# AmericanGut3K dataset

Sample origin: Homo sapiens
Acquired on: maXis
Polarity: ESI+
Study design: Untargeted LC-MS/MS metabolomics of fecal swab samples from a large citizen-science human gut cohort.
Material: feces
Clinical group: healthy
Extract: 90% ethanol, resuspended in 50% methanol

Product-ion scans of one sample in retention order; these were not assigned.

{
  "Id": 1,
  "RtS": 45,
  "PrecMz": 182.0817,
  "mz": [97.9682, 113.9611, 118.9468, 129.9804, 131.9651, 137.8876, 141.9607, 142.9701, 149.9829, 157.9547, 157.9759, 158.9503, 158.9841, 159.9680, 160.1507, 177.9785],
  "rel": [31.2, 8.2, 12.9, 8.2, 7.6, 6.5, 4.7, 7.6, 10.9, 5.6, 9.7, 6.2, 13.5, 100.0, 6.8, 14.1]
}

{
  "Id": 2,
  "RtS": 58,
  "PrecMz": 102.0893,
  "mz": [84.0799, 97.0315, 102.0914],
  "rel": [7.0, 10.8, 100.0]
}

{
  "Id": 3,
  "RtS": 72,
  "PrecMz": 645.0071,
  "mz": [273.9599, 358.8199, 381.1469, 404.8685, 408.7663, 445.2018, 484.7660, 490.4824, 502.6835, 557.7408, 645.0015],
  "rel": [42.4, 37.3, 35.6, 40.7, 47.4, 35.6, 28.8, 44.0, 27.1, 40.7, 100.0]
}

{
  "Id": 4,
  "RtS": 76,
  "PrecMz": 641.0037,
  "mz": [208.9665, 267.9415, 344.8622, 428.3793, 435.3620, 518.8204, 524.1009, 538.0203, 542.6250, 558.0300, 560.8998, 576.4590, 602.0214, 604.8998, 622.0472, 637.6363],
  "rel": [47.1, 61.8, 55.9, 82.4, 73.6, 67.7, 88.3, 58.8, 100.0, 79.4, 82.4, 61.8, 70.6, 76.5, 58.8, 61.8]
}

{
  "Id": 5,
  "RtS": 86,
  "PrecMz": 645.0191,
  "mz": [183.9525, 312.9300, 351.9604, 384.8773, 447.0027, 454.9464, 455.7841, 610.3621],
  "rel": [60.6, 63.6, 78.8, 66.7, 60.6, 60.6, 100.0, 78.8]
}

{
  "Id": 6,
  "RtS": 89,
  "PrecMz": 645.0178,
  "mz": [227.0879, 373.9660, 395.7780, 413.4416, 416.0085, 433.7456, 522.0070, 541.9772, 622.0453, 639.7272, 645.0145],
  "rel": [38.0, 17.0, 23.0, 31.0, 18.0, 36.0, 26.0, 20.0, 26.0, 16.0, 100.0]
}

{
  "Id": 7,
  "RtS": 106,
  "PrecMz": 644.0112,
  "mz": [158.9649, 233.9057, 341.2493, 425.8895, 426.9253, 434.7908, 437.0438, 439.1599, 472.9022, 557.9229, 582.0376, 624.1658, 641.0074, 644.0149],
  "rel": [6.6, 5.6, 6.1, 5.3, 6.6, 6.4, 5.9, 9.0, 4.8, 4.3, 5.6, 5.3, 10.9, 100.0]
}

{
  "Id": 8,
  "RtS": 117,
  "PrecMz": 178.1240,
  "mz": [91.0532, 119.0490, 136.9322, 158.9578, 167.0210, 178.1226],
  "rel": [17.5, 25.0, 5.9, 4.6, 7.8, 100.0]
}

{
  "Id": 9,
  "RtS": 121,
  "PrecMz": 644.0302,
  "mz": [308.8896, 316.9708, 320.9095, 415.9826, 424.7821, 438.1724, 444.8667, 476.8476, 492.9226, 511.9708, 524.0547, 525.1131, 526.9401, 532.3605, 582.8714, 583.0764, 592.1067, 602.0203, 606.9758, 641.4448],
  "rel": [64.0, 48.0, 42.0, 62.0, 38.0, 78.0, 40.0, 46.0, 58.0, 46.0, 46.0, 100.0, 42.0, 60.0, 44.0, 40.0, 82.0, 54.0, 34.0, 52.0]
}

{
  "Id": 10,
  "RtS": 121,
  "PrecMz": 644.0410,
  "mz": [226.9778, 229.9166, 242.9993, 270.9883, 275.0675, 336.8938, 341.2301, 370.2543, 381.0691, 411.0232, 411.9155, 474.0143, 478.9606, 486.8988, 487.8409, 493.4436, 499.1317, 508.8778, 518.0277, 524.2464, 536.8192, 539.2218, 567.0900, 573.8707, 575.0081, 579.7136, 589.9417, 602.0046, 602.8713, 612.8106, 618.6952, 622.0336, 622.1274, 634.0176, 641.0121, 642.0244],
  "rel": [51.0, 49.0, 49.0, 42.9, 36.7, 34.7, 49.0, 55.1, 47.0, 61.2, 71.4, 65.3, 44.9, 61.2, 44.9, 100.0, 53.1, 44.9, 69.4, 38.8, 44.9, 51.0, 47.0, 75.5, 47.0, 49.0, 51.0, 49.0, 44.9, 49.0, 59.2, 55.1, 55.1, 53.1, 49.0, 44.9]
}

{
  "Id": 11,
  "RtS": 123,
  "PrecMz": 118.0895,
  "mz": [105.5103, 118.0858],
  "rel": [11.4, 100.0]
}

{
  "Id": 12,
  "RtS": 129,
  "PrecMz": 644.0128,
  "mz": [226.0786, 308.8539, 360.3607, 367.1509, 402.8102, 406.7077, 423.1200, 459.4657, 569.0212, 581.1349, 608.3620, 627.2258, 644.0057],
  "rel": [6.1, 6.5, 9.2, 6.1, 11.2, 5.4, 7.8, 11.6, 6.8, 6.5, 10.2, 6.8, 100.0]
}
